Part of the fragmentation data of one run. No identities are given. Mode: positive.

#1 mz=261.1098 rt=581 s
strong (>30%): 261.111
medium (5-30%): 153.090 167.091 192.068 220.118 244.025 244.103 259.131

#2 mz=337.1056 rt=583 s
strong (>30%): 337.105
medium (5-30%): 101.075 109.063 142.937 152.106 189.104 190.900 218.084 277.278 289.138 335.185 335.220
weak (<5%): 320.218

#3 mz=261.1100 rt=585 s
strong (>30%): 261.109
medium (5-30%): 184.099 202.098 203.065 206.133 218.997 228.165

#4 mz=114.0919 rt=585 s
strong (>30%): 114.092
weak (<5%): 101.970

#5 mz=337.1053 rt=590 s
strong (>30%): 337.105
medium (5-30%): 80.946 157.127 279.112 318.183 326.996 335.221
weak (<5%): 216.194 251.075 317.874 335.187

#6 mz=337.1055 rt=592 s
strong (>30%): 337.105
medium (5-30%): 80.948 151.098 193.165 279.115 289.216 319.286 319.328 322.185 335.226
weak (<5%): 190.905 335.184

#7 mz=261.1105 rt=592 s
strong (>30%): 243.146 261.110
medium (5-30%): 90.981 225.148 244.109 259.263

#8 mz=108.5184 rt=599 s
strong (>30%): 74.938 77.989 86.011 88.006 89.001 91.941 96.969 98.015 99.017 100.014 107.014
medium (5-30%): 97.004

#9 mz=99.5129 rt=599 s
strong (>30%): 88.006 88.023 94.942 97.011 98.007
medium (5-30%): 96.010

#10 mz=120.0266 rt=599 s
strong (>30%): 84.961 102.971 111.020
medium (5-30%): 84.997 98.009 98.960 99.939 99.961 100.014 100.075 107.014 109.019 116.950

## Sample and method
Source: Homo sapiens
MS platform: maXis
This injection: time: Week 11; clinical group: healthy; method: reverse phase C18, positive ESI, Maxis Impact II; material: skin swab, lower back
Data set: Lululemon clothes study
